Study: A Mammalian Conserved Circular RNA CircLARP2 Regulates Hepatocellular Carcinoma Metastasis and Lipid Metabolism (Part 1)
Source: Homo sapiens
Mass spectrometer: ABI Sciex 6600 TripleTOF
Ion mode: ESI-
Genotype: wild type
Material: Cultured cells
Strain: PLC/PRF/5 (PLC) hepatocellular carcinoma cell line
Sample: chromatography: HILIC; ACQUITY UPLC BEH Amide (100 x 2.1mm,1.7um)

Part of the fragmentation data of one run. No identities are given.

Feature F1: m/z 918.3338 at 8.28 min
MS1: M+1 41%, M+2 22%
918.3344 <100>
901.3218 <2>
900.3771 <2>
900.3097 <3>
826.2528 <2>
744.1431 <2>
740.1927 <2>
646.1689 <3>
628.1408 <2>
463.1212 <1>
463.1031 <2>
378.0045 <1>
280.0317 <22>
271.0961 <1>
194.9441 <1>
96.9734 <1>
96.9665 <1>
78.9568 <1>

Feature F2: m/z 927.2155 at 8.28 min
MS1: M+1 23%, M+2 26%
927.2213 <14>
918.3302 <22>
829.2242 <100>
744.1431 <87>
726.1383 <24>
646.1725 <74>
628.1408 <11>
561.0692 <54>
543.0699 <7>
543.0404 <11>
463.0879 <7>
378.0126 <50>
359.9969 <7>
280.0388 <82>
194.9480 <79>
176.9348 <68>
96.9721 <14>
78.9568 <11>

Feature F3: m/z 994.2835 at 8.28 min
994.2880 <88>
927.5550 <15>
927.1913 <10>
902.6807 <10>
829.2404 <10>
812.2288 <10>
811.2200 <100>
744.1317 <10>
646.1511 <10>
628.1866 <10>
628.1373 <27>
561.0592 <5>
543.0699 <5>
378.0045 <5>
280.0270 <15>
262.0209 <5>
194.9441 <20>
176.9329 <5>

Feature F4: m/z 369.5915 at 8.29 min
210.0825 <18>
171.0797 <37>
169.0585 <12>
167.0457 <12>
160.0043 <12>
153.9851 <12>
143.0430 <18>
129.0463 <12>
129.0288 <12>
128.0332 <100>
99.0559 <24>
96.9693 <12>
86.0267 <18>
78.9581 <18>
74.0270 <12>
74.0125 <12>
74.0040 <12>
73.9907 <12>

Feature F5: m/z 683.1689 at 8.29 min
683.1629 <100>
665.1658 <17>
665.1440 <17>
605.2615 <17>
554.1345 <25>
554.1147 <17>
530.1576 <17>
467.0909 <17>
467.0788 <17>
433.1010 <25>
433.0835 <17>
415.0832 <17>
401.1375 <17>
344.1001 <8>
272.0848 <17>
261.1278 <17>
210.0804 <8>
128.0332 <8>

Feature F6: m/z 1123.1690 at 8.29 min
1123.1691 <17>
1026.1840 <17>
1025.1759 <100>
977.3292 <17>
976.3323 <98>
976.2753 <25>
958.3010 <8>
949.1796 <8>
928.1757 <8>
927.2084 <72>
927.1699 <34>
842.1534 <17>
842.1127 <25>
824.0894 <8>
744.1317 <25>
744.0742 <8>
683.1298 <8>
194.9402 <17>

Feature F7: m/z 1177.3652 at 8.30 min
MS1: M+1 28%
1177.3547 <100>
994.3323 <6>
994.2880 <29>
994.2481 <13>
994.2038 <6>
976.3367 <6>
976.3192 <3>
927.1870 <3>
811.2400 <3>
811.2120 <6>
811.1600 <3>
628.1373 <3>
280.0247 <3>
96.9707 <6>

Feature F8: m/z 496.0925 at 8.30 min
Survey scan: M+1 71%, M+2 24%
496.0857 <60>
379.9986 <20>
320.0928 <20>
283.0354 <20>
282.0316 <60>
173.0056 <60>
158.9236 <60>
111.0093 <100>
96.9679 <60>
85.0274 <20>
78.9593 <80>

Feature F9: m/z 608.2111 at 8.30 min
445.0844 <3>
426.0097 <3>
425.0735 <7>
386.9905 <3>
385.9850 <3>
384.9919 <3>
306.0687 <3>
306.0465 <3>
304.0562 <5>
242.0791 <65>
202.9586 <5>
202.9506 <5>
169.0311 <2>
168.0442 <100>
122.9865 <5>
111.0138 <2>
78.9581 <7>
59.0129 <19>

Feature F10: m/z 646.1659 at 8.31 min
608.1064 <3>
608.0753 <3>
463.1212 <3>
463.1000 <3>
445.0933 <3>
281.0367 <1>
280.0364 <87>
279.1577 <1>
262.0186 <3>
242.0791 <10>
220.9589 <1>
202.9426 <1>
190.9449 <1>
176.9254 <1>
168.0460 <16>
122.9881 <1>
96.9679 <100>
78.9593 <7>

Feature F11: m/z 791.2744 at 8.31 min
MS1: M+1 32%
629.1589 <9>
628.1478 <70>
608.2173 <9>
548.1967 <9>
489.1062 <9>
445.1111 <9>
445.0903 <37>
426.0213 <9>
425.1401 <9>
425.0706 <9>
424.9721 <9>
351.1052 <9>
306.0465 <60>
280.0364 <82>
242.0791 <100>
168.0460 <23>
122.9834 <9>
96.9721 <36>

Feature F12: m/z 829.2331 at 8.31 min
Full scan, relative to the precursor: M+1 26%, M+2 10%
829.2403 <4>
646.1510 <36>
628.1478 <17>
628.1266 <6>
548.2032 <3>
463.1060 <8>
445.0873 <4>
306.0465 <4>
281.0343 <3>
280.0364 <100>
279.1530 <1>
242.0770 <6>
202.9527 <3>
190.9546 <1>
168.0515 <1>
168.0424 <3>
96.9693 <24>
78.9606 <4>

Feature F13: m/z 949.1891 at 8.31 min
949.1838 <12>
767.1090 <4>
766.1325 <21>
748.1156 <17>
748.0579 <4>
646.1545 <12>
628.1372 <4>
583.0510 <29>
565.0635 <17>
565.0068 <4>
463.1060 <8>
463.0818 <4>
399.9704 <4>
281.0367 <4>
280.0388 <100>
216.9316 <8>
96.9693 <12>

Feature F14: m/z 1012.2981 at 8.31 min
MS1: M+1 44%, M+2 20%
1012.2954 <87>
994.3056 <5>
994.2791 <5>
830.2521 <3>
830.2238 <8>
829.2281 <100>
812.1927 <3>
811.2199 <15>
766.1403 <3>
766.0975 <3>
646.1545 <32>
628.1724 <28>
628.1196 <11>
463.0849 <3>
281.0319 <3>
280.0411 <15>
194.9421 <3>
96.9665 <5>

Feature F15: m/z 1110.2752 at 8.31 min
1110.2701 <100>
1013.2836 <9>
1012.2864 <57>
928.2312 <9>
927.2640 <9>
927.1998 <69>
909.1895 <13>
829.2767 <9>
829.2403 <26>
748.0964 <4>
744.1393 <17>
726.1231 <9>
646.1510 <9>
378.0126 <4>
280.0388 <13>
280.0200 <4>
194.9460 <9>
96.9721 <4>

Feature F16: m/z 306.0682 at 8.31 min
167.0457 <5>
160.0043 <5>
143.0498 <5>
143.0414 <11>
135.0542 <5>
128.0395 <11>
122.9850 <100>
96.9638 <5>
86.0215 <5>
78.9568 <41>
74.0210 <5>
41.9972 <5>

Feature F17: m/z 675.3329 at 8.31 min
675.3333 <100>
657.2926 <13>
560.2939 <27>
308.9689 <13>
96.9693 <13>

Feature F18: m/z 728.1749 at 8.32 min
713.2728 <25>
676.3268 <25>
675.3442 <50>
565.0502 <100>
485.0655 <25>
426.0213 <25>
381.9843 <100>
242.9325 <25>
178.9704 <25>

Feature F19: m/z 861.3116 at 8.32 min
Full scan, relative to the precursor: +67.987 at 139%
843.3240 <50>
843.2792 <100>
679.0667 <50>
565.0402 <100>

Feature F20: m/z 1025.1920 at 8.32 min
927.2126 <100>
861.2997 <19>
842.1166 <37>
842.0881 <28>
829.2200 <37>
745.1247 <9>
744.1814 <28>
744.1393 <50>
744.1047 <28>
726.1269 <9>
646.1867 <9>
646.1403 <9>
561.0658 <19>
561.0325 <9>
475.9852 <9>
378.0071 <9>
280.0482 <9>
194.9460 <28>

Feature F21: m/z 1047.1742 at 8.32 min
949.2271 <50>
949.1881 <75>
949.1752 <100>
927.1998 <50>
864.1226 <25>
864.0814 <50>
861.2873 <25>
846.1215 <25>
830.2562 <25>
766.1286 <50>
766.1169 <50>
766.0547 <25>
744.1354 <25>
663.0185 <50>
565.0402 <25>
561.0558 <25>
176.9254 <25>

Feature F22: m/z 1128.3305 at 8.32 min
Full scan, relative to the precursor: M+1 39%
1128.3267 <100>
1124.7565 <1>
1124.7375 <2>
1110.3076 <1>
1110.2701 <2>
1047.3759 <1>
1047.3486 <2>
945.1837 <1>
945.1534 <1>
929.3232 <2>
929.2803 <2>
911.3007 <1>
911.2582 <1>
864.0814 <1>
194.9401 <1>
96.9665 <1>

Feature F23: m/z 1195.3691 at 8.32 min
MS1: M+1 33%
1195.3634 <100>
1191.6110 <3>
1177.3499 <5>
1128.3125 <8>
1013.2881 <3>
1013.2702 <3>
1012.3043 <60>
1009.0925 <2>
995.2762 <2>
994.2791 <20>
829.2403 <9>
829.2079 <5>
829.1837 <3>
811.1959 <3>
646.1653 <3>
628.1478 <3>
280.0270 <2>
96.9679 <2>

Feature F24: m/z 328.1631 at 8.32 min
222.0484 <3>
175.0204 <3>
158.9201 <3>
145.0955 <100>
128.0395 <3>
118.9500 <7>
111.0048 <3>
100.9825 <3>
96.9651 <7>
78.9580 <7>
74.0064 <3>

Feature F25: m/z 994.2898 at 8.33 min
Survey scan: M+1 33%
994.2921 <100>
911.3047 <8>
911.2792 <8>
869.2519 <8>
827.2828 <11>
812.1885 <4>
811.2117 <41>
811.1637 <8>
811.1477 <4>
811.0756 <8>
629.1553 <8>
628.1582 <21>
628.0631 <8>
563.0778 <4>
485.1365 <4>
485.1272 <4>
445.0843 <4>
78.9580 <4>

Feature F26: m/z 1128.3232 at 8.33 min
1128.3121 <100>
1124.7515 <1>
1110.2699 <1>
929.2887 <1>
911.3089 <1>
911.2580 <1>
869.2436 <1>
811.2357 <1>
96.9665 <1>

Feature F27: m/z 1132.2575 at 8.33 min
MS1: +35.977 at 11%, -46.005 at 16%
1128.2980 <65>
1114.2297 <17>
950.1882 <17>
949.2225 <49>
949.1793 <100>
949.1576 <35>
931.2130 <17>
931.1744 <65>
766.1401 <9>
766.1284 <26>
748.1154 <26>
748.0923 <17>
583.0610 <9>
565.0367 <9>
402.9857 <9>
280.0246 <9>
194.9480 <9>
78.9568 <9>

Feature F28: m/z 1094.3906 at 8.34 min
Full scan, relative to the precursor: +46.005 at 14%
1094.3988 <100>
1076.3911 <5>
1035.2737 <13>
1034.3063 <33>
1034.2024 <5>
975.2040 <5>
931.1872 <5>
931.1658 <10>
929.3058 <5>
929.2887 <8>
911.3004 <8>
911.2495 <5>
869.2684 <10>
869.2394 <5>
851.2177 <8>
851.1931 <5>
827.2707 <5>
194.9499 <8>

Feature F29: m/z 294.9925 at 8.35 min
199.0066 <5>
188.9908 <3>
155.0191 <3>
155.0103 <5>
154.9981 <20>
154.9876 <3>
138.9802 <3>
136.9913 <5>
129.0161 <5>
120.9784 <3>
112.0139 <5>
111.0079 <100>
85.0313 <5>
78.9618 <25>
67.0199 <8>
42.9984 <5>
42.9956 <3>

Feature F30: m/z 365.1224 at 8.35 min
271.0175 <25>
241.0113 <75>
176.9348 <25>
168.0552 <25>
168.0424 <25>
140.0058 <25>
96.9721 <100>
78.9568 <100>

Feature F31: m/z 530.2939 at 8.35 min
530.3000 <100>
512.2740 <50>
384.1873 <100>

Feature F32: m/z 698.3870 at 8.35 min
698.3893 <100>
569.3506 <67>
530.2806 <33>

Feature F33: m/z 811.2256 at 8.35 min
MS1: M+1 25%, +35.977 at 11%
811.2322 <20>
698.3931 <7>
698.3373 <7>
629.1521 <7>
628.1550 <100>
628.0353 <7>
569.0824 <7>
539.0465 <7>
525.0743 <13>
445.0815 <26>
386.0210 <13>
262.0255 <7>
248.0136 <13>
202.9487 <13>
168.0406 <7>

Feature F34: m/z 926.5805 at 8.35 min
926.5755 <100>
911.3010 <9>
869.2689 <9>
829.2446 <19>
827.2550 <9>
744.1395 <30>
744.1165 <18>
726.1347 <9>
646.1548 <14>
561.0660 <14>
543.0732 <9>
413.1417 <9>
378.0127 <9>
280.0412 <31>
194.9559 <5>
194.9422 <23>
176.9404 <9>
96.9679 <5>

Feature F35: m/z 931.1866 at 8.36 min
931.1749 <66>
913.2999 <98>
871.3001 <70>
870.2676 <11>
829.2810 <27>
828.2616 <9>
748.1235 <100>
730.0893 <16>
565.0471 <63>
547.0328 <9>
487.1661 <11>
383.1112 <7>
381.9844 <7>
342.1117 <7>
323.0915 <7>
280.0318 <9>
179.0588 <7>
96.9679 <7>

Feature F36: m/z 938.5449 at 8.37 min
938.5390 <100>
756.0697 <11>

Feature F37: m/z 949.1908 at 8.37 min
931.1752 <19>
767.1096 <19>
766.1252 <91>
765.9542 <9>
749.0965 <9>
748.1046 <47>
659.0414 <9>
583.0581 <100>
565.0673 <28>
565.0439 <47>
565.0105 <19>
399.9904 <19>
381.9928 <9>
280.0366 <19>
216.9318 <9>
216.9214 <9>
176.9330 <9>
96.9680 <19>

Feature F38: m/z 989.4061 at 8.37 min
989.3942 <100>
949.2667 <7>
940.3608 <7>
879.7989 <7>
766.1252 <7>

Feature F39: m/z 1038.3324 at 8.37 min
1038.3196 <100>
989.4075 <7>
940.1195 <7>
938.2851 <7>
937.2696 <10>
855.2572 <3>
855.2366 <7>
855.1832 <3>
855.1298 <3>
842.1132 <7>
837.2313 <3>
766.1136 <3>
672.1570 <3>
659.0414 <3>
628.1447 <7>
280.0295 <3>
194.9481 <3>
194.9364 <3>

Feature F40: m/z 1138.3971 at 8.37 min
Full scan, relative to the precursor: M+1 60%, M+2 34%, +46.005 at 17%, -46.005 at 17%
1138.3890 <100>
1120.3413 <5>
1041.2329 <5>
1040.2855 <5>
1038.3241 <5>
1018.3046 <5>
956.1106 <5>
955.0942 <5>
194.9364 <5>
96.9680 <5>

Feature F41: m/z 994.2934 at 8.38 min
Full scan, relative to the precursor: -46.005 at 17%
994.2842 <69>
976.1354 <6>
812.2293 <12>
811.2365 <100>
811.1084 <6>
752.0375 <3>
722.1420 <6>
628.1483 <28>
523.4304 <3>
445.0728 <6>
280.0437 <6>
280.0272 <3>
262.0279 <3>
238.8871 <3>
202.9468 <3>
194.9501 <6>
96.9735 <3>
78.9644 <3>

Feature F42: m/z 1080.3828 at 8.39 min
1080.3835 <100>
1076.9823 <1>
1076.9270 <1>
1063.3807 <1>
1062.4187 <1>
1062.3546 <3>
1035.4690 <1>
1020.2920 <1>
989.2573 <1>
988.3250 <3>
986.8456 <1>
811.1924 <1>
628.1271 <1>
280.0366 <1>
176.9368 <1>
96.9680 <1>

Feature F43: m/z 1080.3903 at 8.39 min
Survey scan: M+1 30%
1080.3875 <100>
1076.9263 <2>
1062.4043 <2>
1062.3860 <5>
1062.2852 <2>
1035.4548 <2>
1020.3137 <2>
988.3376 <2>
988.3022 <2>
982.3610 <2>
982.2641 <2>
280.0364 <3>
194.9441 <5>
96.9651 <3>

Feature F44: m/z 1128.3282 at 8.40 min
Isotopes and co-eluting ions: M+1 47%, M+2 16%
1128.3267 <100>
1126.6423 <1>
1110.2795 <1>
1037.0876 <1>
945.2053 <1>
945.1492 <3>
929.2719 <3>
929.2375 <1>
928.0686 <1>
927.1528 <1>
869.2687 <1>
579.0272 <1>
485.1336 <1>
194.9402 <3>

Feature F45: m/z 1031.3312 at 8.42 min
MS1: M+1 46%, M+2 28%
1031.3212 <100>
994.7128 <1>
971.1797 <2>
971.1534 <3>
868.0714 <1>
849.2262 <1>
849.0952 <1>
849.0583 <1>
848.1128 <2>
848.0596 <1>
848.0146 <1>
847.9778 <1>
788.1143 <1>
788.0984 <1>
685.0074 <1>
482.0804 <1>
194.9440 <1>
96.9679 <1>

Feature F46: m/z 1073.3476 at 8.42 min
1073.3458 <100>
1031.3573 <3>
1031.3076 <3>
989.3400 <14>
989.3091 <10>
890.1392 <2>
648.2204 <2>
647.1941 <17>
647.1512 <3>
629.1904 <2>
575.1922 <2>
575.1686 <2>
503.1584 <9>
485.1333 <2>
341.1011 <2>
323.1038 <2>
221.0653 <2>
194.9440 <2>

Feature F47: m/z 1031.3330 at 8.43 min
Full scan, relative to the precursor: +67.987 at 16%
1031.3212 <100>
971.2279 <1>
971.2016 <1>
971.1622 <3>
849.1116 <1>
848.0964 <1>
788.1024 <1>

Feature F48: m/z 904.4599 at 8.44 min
904.4633 <100>
789.4329 <11>
789.3856 <6>
788.4462 <6>
721.8246 <6>
721.2320 <6>
720.9980 <6>
623.0379 <6>
228.2640 <6>
226.9772 <6>
226.7507 <11>
226.2643 <6>
226.0721 <11>
225.8123 <6>
223.8150 <6>

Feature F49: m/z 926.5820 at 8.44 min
926.5712 <100>
829.2405 <27>
744.1472 <33>
726.1461 <5>
726.0892 <3>
646.1690 <25>
628.1656 <3>
561.0959 <3>
561.0759 <7>
543.0569 <3>
378.0373 <3>
378.0100 <13>
360.0076 <3>
280.0318 <15>
194.9480 <19>
176.9423 <3>
176.9311 <5>
96.9679 <3>

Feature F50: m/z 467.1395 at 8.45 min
304.0538 <100>
168.0388 <50>
161.0404 <50>
143.0448 <50>
125.0301 <100>

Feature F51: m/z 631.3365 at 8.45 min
631.3391 <100>
613.3083 <9>
587.3306 <9>
587.3102 <18>
585.4659 <9>
569.3070 <9>
448.0003 <9>
384.1763 <9>
146.0382 <9>
125.0191 <9>

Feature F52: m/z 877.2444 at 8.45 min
877.2538 <50>
681.0236 <50>
631.3603 <100>
631.3321 <100>
428.2052 <50>
314.9052 <50>
280.0271 <100>
194.9461 <100>
176.9367 <50>
96.9721 <100>

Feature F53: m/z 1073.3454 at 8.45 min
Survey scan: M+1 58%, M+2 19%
1073.3467 <100>
1069.9060 <2>
990.3488 <4>
990.3222 <4>
990.2913 <2>
989.3320 <21>
647.2017 <5>
629.1838 <5>
575.1791 <2>
503.1557 <4>
486.1462 <1>
485.1429 <5>
467.1305 <2>
383.1167 <1>
341.1066 <2>
341.0858 <1>
323.0990 <2>
194.9402 <1>

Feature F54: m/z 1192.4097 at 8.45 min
1192.4215 <11>
1132.2667 <6>
1092.3690 <17>
1092.3318 <6>
1091.3383 <100>
1074.3458 <6>
1073.3374 <22>
1073.3098 <17>
1072.2421 <6>
1032.3285 <6>
1031.3445 <17>
1031.2994 <11>
1031.2543 <6>
989.3275 <6>

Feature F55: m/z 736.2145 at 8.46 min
736.2067 <17>
692.3604 <6>
647.2157 <11>
630.1989 <6>
629.1729 <6>
554.1410 <6>
485.1396 <6>
461.9395 <6>
378.0153 <6>
341.1168 <6>
341.0960 <6>
280.0316 <28>
220.8920 <6>
194.9440 <22>
186.9602 <6>
179.0531 <6>
96.9720 <100>
78.9605 <22>

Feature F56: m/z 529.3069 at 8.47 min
529.3036 <100>
485.2139 <18>
485.1860 <37>
408.1017 <18>
351.9824 <18>
346.0472 <37>
221.0633 <18>
201.1052 <18>
185.0534 <18>
184.0684 <18>
128.0379 <18>
96.9665 <37>
88.0388 <18>
78.9643 <37>

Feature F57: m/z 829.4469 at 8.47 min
829.4505 <62>
811.1957 <3>
647.1871 <11>
646.1580 <34>
629.0530 <3>
628.1582 <20>
628.1230 <5>
529.3101 <3>
463.0908 <8>
445.0843 <5>
386.0070 <3>
346.0472 <3>
281.0413 <8>
280.0340 <100>
96.9679 <13>
78.9580 <5>

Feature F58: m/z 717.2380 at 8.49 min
647.2059 <40>
629.1915 <40>
629.1668 <40>
606.6805 <40>
596.1910 <40>
575.1730 <40>
515.1696 <40>
503.1562 <40>
493.1519 <40>
485.1527 <60>
383.1226 <40>
341.1069 <40>
323.1044 <40>
323.0943 <60>
263.0822 <40>
179.0571 <100>
168.0481 <80>
59.0140 <20>

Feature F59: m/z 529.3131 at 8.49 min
529.3174 <100>
515.2875 <19>
512.2873 <38>
378.0923 <19>
355.1006 <19>
346.0608 <38>
346.0425 <19>
88.0376 <19>

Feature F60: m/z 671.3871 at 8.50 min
671.3781 <100>
662.3574 <7>
568.0175 <7>
529.3044 <7>
343.2018 <7>
306.0420 <7>
194.9443 <7>
128.0413 <13>
